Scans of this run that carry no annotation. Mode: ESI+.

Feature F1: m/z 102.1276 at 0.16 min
60.046 100
102.126 73
60.082 14

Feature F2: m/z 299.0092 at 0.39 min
135.002 100
299.009 66
217.079 14
217.099 13
217.004 11
186.999 8
130.938 5
207.095 4

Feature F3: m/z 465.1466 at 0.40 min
301.138 100
186.994 16
104.993 5

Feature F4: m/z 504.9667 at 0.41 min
268.998 100
422.961 79
186.995 74
504.966 70
104.992 25
258.959 4

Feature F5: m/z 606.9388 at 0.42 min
606.938 100
135.002 72
524.957 42
371.149 25
371.055 25
371.169 20
329.151 19
207.046 19
289.157 13
289.035 13

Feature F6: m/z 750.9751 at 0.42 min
750.973 100
268.998 83
432.999 53
515.006 32
668.964 19
186.994 18
586.977 13
351.007 7
422.959 5

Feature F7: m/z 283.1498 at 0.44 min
283.150 100
104.991 58
265.185 13
180.975 12
201.108 11
147.048 9
242.118 8
114.960 7
265.138 7
223.104 6

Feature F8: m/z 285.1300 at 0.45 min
164.922 100
203.065 88
203.100 65
244.095 55
268.143 44
184.101 44
225.056 36
120.969 35
142.084 26
106.996 22

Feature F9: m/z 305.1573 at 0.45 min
305.157 100
287.112 5
270.123 5
245.127 4
222.971 4
145.066 3
169.074 3
59.064 2
88.112 1
287.142 1

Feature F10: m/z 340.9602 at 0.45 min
258.959 100
324.132 48
340.957 44
104.992 21
259.130 8
148.055 7
306.119 6
64.980 6
323.121 4

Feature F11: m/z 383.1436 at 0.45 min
301.140 100

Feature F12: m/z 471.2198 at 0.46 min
471.226 100
263.013 27
427.027 21
454.220 11
59.060 8
193.096 7
345.027 6
345.008 6
389.185 5
301.132 4

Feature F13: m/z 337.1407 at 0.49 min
59.062 100
319.133 21
267.994 19
203.072 17
279.088 14
319.172 12
301.170 5
133.066 5
277.170 5
250.967 5

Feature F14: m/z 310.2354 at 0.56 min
310.236 100
250.177 62
293.113 10
293.174 6
292.154 6
101.061 6
205.095 5
293.131 4
204.099 4
292.219 3

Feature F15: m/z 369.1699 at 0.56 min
369.170 100
105.071 32
333.189 20
352.162 20
351.203 16
301.141 16
334.144 13
128.952 13
334.182 11
201.086 7

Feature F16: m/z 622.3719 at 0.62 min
219.174 100
437.202 21
344.137 15
387.167 12
219.134 9
174.989 8
149.022 7
409.157 4

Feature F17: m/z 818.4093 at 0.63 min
415.210 100
432.238 60
818.408 41
387.178 33
404.206 16
119.087 10

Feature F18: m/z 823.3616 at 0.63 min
437.193 100
823.366 39
409.161 31

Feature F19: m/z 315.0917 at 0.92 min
207.033 100
223.060 89
281.046 47
297.261 42
59.064 37
297.084 37
298.249 34
242.195 33
254.999 25
88.110 21

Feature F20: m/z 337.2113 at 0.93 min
59.063 100
337.215 56
279.092 5

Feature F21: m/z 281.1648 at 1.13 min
151.029 100
150.027 77
149.023 59
281.161 52
206.095 8
207.102 8
121.030 7
98.973 6
207.091 6
57.071 5

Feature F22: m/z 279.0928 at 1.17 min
149.023 100
205.086 12
121.029 4

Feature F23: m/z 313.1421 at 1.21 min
149.023 100
91.055 77
205.083 32
239.068 4

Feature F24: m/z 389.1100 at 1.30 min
223.064 100
207.032 96
281.050 94
297.083 43
149.044 27
389.110 19
355.068 12
265.017 10
371.097 7
266.998 7

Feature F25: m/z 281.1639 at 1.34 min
151.027 100
150.025 83
149.023 64
281.163 33
207.092 26
248.991 14
265.019 10
206.086 8
205.090 5
121.029 4

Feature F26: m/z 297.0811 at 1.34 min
149.022 100
150.026 94
281.050 74
280.160 43
206.088 27
248.985 18
265.017 16
297.082 14
205.086 11
279.219 5

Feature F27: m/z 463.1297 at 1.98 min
281.051 100
223.063 65
207.032 39
297.082 37
371.102 30
355.067 29
463.135 18
266.998 14
265.022 8
445.115 8

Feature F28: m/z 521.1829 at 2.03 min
521.183 100
59.063 40
510.354 9
473.266 4
184.074 2
519.530 2

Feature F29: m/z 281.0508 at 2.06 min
281.050 100
151.028 40
150.027 33
265.018 25
149.025 24
248.989 21
207.089 13
206.086 3
205.026 3
205.084 3

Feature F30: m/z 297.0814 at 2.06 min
281.052 100
149.022 93
150.027 91
280.165 56
297.082 34
265.021 21
206.090 20
248.986 17
205.084 15
248.999 8

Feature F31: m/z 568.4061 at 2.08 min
510.355 100
568.408 14
184.073 13
492.342 6

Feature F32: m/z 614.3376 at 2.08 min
532.332 100
614.329 86
473.267 44
451.219 12
554.315 11
335.126 7
451.237 5
451.198 5
473.236 4
597.407 4

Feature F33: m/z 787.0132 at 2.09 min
532.330 100
787.005 23
473.263 18
533.334 5

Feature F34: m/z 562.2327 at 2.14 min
562.235 100
100.112 35
502.078 15
532.333 10
83.087 2
473.254 2

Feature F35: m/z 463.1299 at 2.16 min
281.051 100
223.063 64
207.032 39
297.082 35
371.101 29
355.070 29
463.129 22
267.001 14
445.119 11
149.044 9

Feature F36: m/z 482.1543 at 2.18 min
283.050 100
465.130 82
225.061 57
223.064 55
373.099 53
299.080 52
281.051 46
357.067 44
209.029 32
207.032 31

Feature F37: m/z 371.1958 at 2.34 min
371.199 100
59.063 67
268.977 13
355.073 12
266.999 9
129.053 9
355.060 6
353.298 5
281.051 5
111.045 5

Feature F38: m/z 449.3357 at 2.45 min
449.338 100
59.063 28
88.112 3

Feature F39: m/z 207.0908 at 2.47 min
191.000 100
147.090 73
151.031 34
165.955 22
150.029 21
190.037 19
164.986 18
163.118 18
106.068 14
172.109 14

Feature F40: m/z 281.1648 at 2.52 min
151.027 100
150.026 88
149.022 57
281.167 44
207.093 28
206.086 13
122.032 7
121.032 5
205.091 5

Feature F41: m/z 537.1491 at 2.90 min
371.101 100
355.070 79
266.999 25
281.050 19
223.061 17
207.028 8
519.124 6
519.146 5
297.082 4

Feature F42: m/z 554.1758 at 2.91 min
371.100 100
355.069 86
223.063 36
554.174 29
281.051 29
266.998 25
207.031 13
537.148 13
297.081 8
519.136 8

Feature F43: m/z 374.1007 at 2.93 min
358.070 100
374.102 45
268.994 26
269.995 25
267.998 18
325.204 18
357.296 17
307.238 14
187.106 9
284.038 9

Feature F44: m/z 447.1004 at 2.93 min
341.022 100
429.080 67
429.093 28
207.026 20
429.050 19
411.285 18
343.027 17
343.007 14
223.073 10
88.114 8

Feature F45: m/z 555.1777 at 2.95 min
372.101 100
356.070 71
371.100 47
555.175 37
355.068 36
223.063 23
282.051 19
224.063 17
538.146 16
281.050 16

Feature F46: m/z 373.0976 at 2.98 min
357.069 100
373.102 59
268.997 42
266.999 13
252.968 10
73.048 9
268.000 8
283.043 4
355.069 4

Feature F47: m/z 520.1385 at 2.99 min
520.141 100
282.052 76
281.050 69
504.105 44
416.038 25
327.966 16
326.965 13
147.064 12
503.335 11
476.378 10

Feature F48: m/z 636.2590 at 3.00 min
636.254 100
525.015 37
541.046 26
100.113 26
462.997 21
446.972 8
384.954 8
601.078 7
576.098 6
446.953 3

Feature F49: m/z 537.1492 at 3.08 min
371.099 100
355.071 57
266.996 23
223.065 22
281.052 16
537.148 10
503.117 6
207.033 6
502.174 5
297.090 5

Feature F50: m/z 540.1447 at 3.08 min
505.085 100
489.053 87
400.974 49
523.090 43
523.402 40
341.020 37
281.053 32
401.009 30
374.111 24
357.066 23

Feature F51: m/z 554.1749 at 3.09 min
371.101 100
355.070 69
554.175 31
223.063 27
281.051 23
266.999 18
537.149 10
207.032 10
297.081 6
519.139 6

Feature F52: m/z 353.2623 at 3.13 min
353.264 100
74.098 12
335.138 3
135.119 2
75.101 2
195.108 1

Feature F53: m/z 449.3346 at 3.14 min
449.335 100
59.063 43
367.281 17
356.071 8
389.276 6
367.268 4
405.034 2
315.222 2
104.996 2

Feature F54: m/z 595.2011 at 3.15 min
595.202 100
59.063 24
256.956 4
342.016 4
317.107 3
461.227 2
71.068 1
472.926 1

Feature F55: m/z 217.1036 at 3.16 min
217.104 100
158.010 30
98.974 22
54.989 4
157.019 3
59.061 2

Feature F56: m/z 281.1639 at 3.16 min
150.026 100
151.028 99
149.023 59
207.094 21
281.164 20
206.088 12
265.030 4

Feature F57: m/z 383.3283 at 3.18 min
383.329 100
301.142 31
309.213 12
323.222 3
93.066 2
81.070 2
161.093 2

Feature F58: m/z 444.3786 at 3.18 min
310.210 100
444.373 47
309.211 41
59.063 22
384.249 16
426.249 10
395.342 9
310.233 8
384.224 7

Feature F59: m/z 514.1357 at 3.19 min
403.036 100
419.067 40
341.014 35
135.063 34
479.089 34
497.101 12
197.076 11
324.995 11
386.993 7
387.016 5

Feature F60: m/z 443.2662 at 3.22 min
443.265 100
309.210 80
383.247 10
327.221 3

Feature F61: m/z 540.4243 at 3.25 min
540.424 100
523.399 76
400.983 71
505.084 68
489.054 53
253.107 36
523.091 35
191.105 34
480.223 21
415.036 19

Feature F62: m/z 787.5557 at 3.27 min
787.557 100
443.266 78
727.537 31
309.210 17
653.507 7
635.486 6
383.245 4
401.255 3

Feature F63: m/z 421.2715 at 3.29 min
169.025 100
113.001 26
326.041 20
59.061 18
326.060 18
257.001 17
325.048 15
313.992 14
309.207 10
309.222 9

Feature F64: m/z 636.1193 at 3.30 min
525.013 100
601.083 72
541.046 64
636.123 59
462.998 47
446.970 23
384.950 15
619.086 13
197.075 12
450.999 7

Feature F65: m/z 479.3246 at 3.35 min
88.113 100
479.328 89
59.063 23
89.116 22
443.260 5

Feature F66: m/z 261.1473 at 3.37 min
159.035 100
98.982 68
98.971 44
244.178 23
139.998 17
99.983 15

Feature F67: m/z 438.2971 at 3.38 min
421.271 100
169.024 59
438.297 37
112.999 15
397.290 7

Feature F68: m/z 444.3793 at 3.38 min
444.378 100
59.063 45
427.366 21
355.071 14
427.386 10
185.119 5
57.078 4
345.264 4
311.307 4
310.228 4

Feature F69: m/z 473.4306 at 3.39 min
473.432 100
88.112 87
413.270 76
413.254 43
301.141 22
413.117 15
414.285 10
415.281 5

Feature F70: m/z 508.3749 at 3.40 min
508.368 100
88.112 50
118.124 13
491.138 12
435.233 11
355.059 10
88.080 10
355.081 7
118.081 3
448.256 3

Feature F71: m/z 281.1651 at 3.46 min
151.028 100
150.027 83
149.024 62
281.164 30
207.091 23
206.096 8
121.030 7

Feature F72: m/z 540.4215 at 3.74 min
540.429 100
523.400 51
253.107 37
191.108 24
235.100 12
211.094 11
165.089 10
207.099 9
271.116 8
415.049 7

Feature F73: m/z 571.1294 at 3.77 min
413.263 100
477.051 76
571.128 67
293.215 62
326.963 57
553.116 57
413.278 48
341.009 33
401.982 32
301.133 24

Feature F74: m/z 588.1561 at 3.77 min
477.052 100
415.037 64
326.965 52
588.152 42
493.082 32
135.062 30
553.114 25
571.127 18
403.034 18
481.075 13

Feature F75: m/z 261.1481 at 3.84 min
98.975 100
139.999 66
158.995 37
99.976 35
261.145 19
200.055 17
160.040 15
141.012 10
54.990 9
159.028 7

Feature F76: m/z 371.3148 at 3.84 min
266.997 100
355.072 95
371.316 61
129.054 60
259.191 26
59.063 21
111.044 19
147.067 18
281.049 17
73.047 16

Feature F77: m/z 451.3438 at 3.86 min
451.342 100
59.064 17
60.066 16
342.055 11
342.045 9
330.869 9
341.056 5
59.070 4
89.115 2
88.118 1

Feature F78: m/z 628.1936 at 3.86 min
371.099 100
355.068 100
628.190 46
445.117 37
223.063 34
281.050 26
341.016 24
266.998 23
429.086 22
593.155 12

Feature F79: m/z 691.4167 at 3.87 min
413.264 100
691.414 34
301.140 30

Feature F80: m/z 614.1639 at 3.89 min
579.106 100
474.996 54
341.014 50
355.068 49
415.034 42
281.047 39
400.979 37
597.105 36
357.065 31
356.070 28

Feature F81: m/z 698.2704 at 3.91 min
698.273 100
88.113 50
88.077 15
525.006 6
663.238 5
86.073 4
458.152 4
587.023 3
384.115 2

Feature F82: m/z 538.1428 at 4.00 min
281.051 100
223.064 75
207.032 36
521.117 34
538.142 33
297.082 21
299.061 15
503.107 9

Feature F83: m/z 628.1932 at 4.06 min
371.101 100
355.069 86
628.191 81
445.119 28
223.063 22
281.051 19
266.999 17
341.017 16
429.087 14
593.156 9

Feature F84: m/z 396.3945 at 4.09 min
59.063 100
396.395 95
118.084 6

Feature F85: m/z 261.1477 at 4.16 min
98.977 100
159.032 30
88.112 29
140.003 19
159.999 10

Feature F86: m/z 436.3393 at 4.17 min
436.343 100
149.024 26
391.279 23
377.127 17
376.282 11
419.311 10
278.212 7
391.310 7
377.113 5
261.043 5

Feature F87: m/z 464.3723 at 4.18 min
464.376 100
74.097 52
355.071 46
281.052 19
266.999 9
447.412 8
357.103 5
266.987 4
447.118 4
207.037 4

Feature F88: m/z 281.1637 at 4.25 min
151.028 100
150.026 93
149.023 67
281.165 31
207.092 24
206.088 10
123.031 4

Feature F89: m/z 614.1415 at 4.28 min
614.141 100
579.103 71
563.075 44
489.051 19
281.046 19
400.981 18
475.009 16
336.128 14
431.064 12
597.124 10

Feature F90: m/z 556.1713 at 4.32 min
556.170 100
281.050 78
371.100 67
223.063 52
355.069 51
297.082 42
207.031 25
266.999 14
299.077 13
225.058 13

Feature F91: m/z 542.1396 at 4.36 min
225.060 100
525.114 96
542.139 92
283.048 77
223.062 47
209.028 44
285.048 39
224.063 34
226.061 26
227.060 24

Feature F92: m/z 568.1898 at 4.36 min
371.098 100
355.069 78
281.050 78
519.138 75
237.076 54
503.111 40
267.001 25
341.023 17
223.063 14
445.117 14

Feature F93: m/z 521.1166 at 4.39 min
281.050 100
223.063 76
207.032 47
521.112 29
299.062 12
297.081 11
503.106 8

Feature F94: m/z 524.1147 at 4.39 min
415.037 100
284.048 73
400.993 56
282.055 52
524.118 49
283.056 36
281.045 35
223.064 31
208.031 30
224.064 30

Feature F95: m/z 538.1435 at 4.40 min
223.064 100
281.051 94
207.032 42
521.117 42
538.144 36
299.061 18
297.082 13
503.103 12

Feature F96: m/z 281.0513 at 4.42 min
281.050 100
151.028 82
150.027 71
149.023 49
265.018 28
248.989 24
207.093 17
206.089 8
122.034 4
121.026 4

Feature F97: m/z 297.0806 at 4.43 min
150.027 100
149.023 99
280.160 51
206.089 27
205.086 9
281.051 8

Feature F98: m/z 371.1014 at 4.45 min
129.054 100
355.071 67
371.098 49
59.063 49
266.997 38
111.043 29
241.175 29
147.065 28
259.188 26
268.977 20

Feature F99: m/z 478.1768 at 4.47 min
88.113 100
371.100 27
355.069 22
281.051 22
478.177 10
266.999 7
297.082 7
223.062 6
207.032 5
221.084 5

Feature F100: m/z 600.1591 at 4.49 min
400.984 100
489.055 83
600.160 57
505.085 52
415.033 19
223.063 17
493.087 13
477.052 10
565.075 10
343.066 9

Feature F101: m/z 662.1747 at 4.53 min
400.982 100
489.054 96
662.178 56
477.054 20
551.069 13
567.104 10
555.096 9
539.073 8
135.061 8
551.022 8

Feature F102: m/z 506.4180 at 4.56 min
506.419 100
88.113 87
489.311 33
433.250 15
377.187 13
431.080 7
453.378 4

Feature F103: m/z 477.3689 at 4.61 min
477.369 100
59.062 31
460.280 8
436.311 7
86.068 2

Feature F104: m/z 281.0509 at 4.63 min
151.028 100
150.026 84
281.050 77
149.022 54
207.093 21
265.019 17
248.987 13
206.087 10
121.027 6
205.083 5

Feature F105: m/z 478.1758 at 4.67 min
88.113 100
281.051 40
355.072 16
371.101 14
297.083 6
478.181 6

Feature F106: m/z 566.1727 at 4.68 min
503.106 100
281.050 93
566.177 76
341.015 25
471.084 14
459.091 13
221.087 11
393.052 10
506.118 9
415.041 9

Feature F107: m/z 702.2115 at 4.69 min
702.211 100
371.101 88
355.069 87
429.088 67
445.119 64
341.017 41
281.051 28
223.063 23
667.174 22
266.998 18

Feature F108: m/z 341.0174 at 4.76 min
341.017 100
324.985 20
73.048 8
152.053 3
247.047 3
323.978 2
280.911 2
305.162 1

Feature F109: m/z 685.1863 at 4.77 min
685.192 100
429.092 77
371.104 58
355.067 51
667.165 51
445.117 48
341.014 45
223.062 22
315.087 21
281.051 19

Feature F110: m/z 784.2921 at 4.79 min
784.285 100
611.024 18
100.112 15
724.119 7
599.046 6
611.054 6
522.960 5
460.946 5
661.022 4
673.062 4

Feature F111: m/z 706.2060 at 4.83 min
706.210 100
357.067 23
373.098 22
431.086 15
447.118 13
449.116 13
433.084 12
671.173 12
359.066 11
375.097 11

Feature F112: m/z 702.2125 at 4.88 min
702.213 100
355.070 63
371.101 62
429.089 47
445.120 46
341.018 28
281.051 19
667.172 17
223.063 15
266.999 12

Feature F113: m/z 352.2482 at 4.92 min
74.098 100
352.249 63
270.277 6
149.021 5
279.096 4

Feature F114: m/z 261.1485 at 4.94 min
140.003 100
98.976 88
98.988 17
141.007 10
88.114 8
59.059 6

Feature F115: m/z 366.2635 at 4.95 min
88.113 100
366.263 21

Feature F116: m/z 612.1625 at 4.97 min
612.157 100
355.066 100
281.049 89
297.079 38
371.098 36
595.134 24
223.061 20
266.995 16
207.032 13
299.062 11

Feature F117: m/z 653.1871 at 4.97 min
653.178 100
59.062 10

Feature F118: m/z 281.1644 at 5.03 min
151.029 100
150.027 79
149.023 55
281.167 30
207.091 20
206.090 8
122.031 5
205.087 4
121.030 4

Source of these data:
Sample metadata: material: lipid standards; method: QTOF positive mode; run type: standard
Study: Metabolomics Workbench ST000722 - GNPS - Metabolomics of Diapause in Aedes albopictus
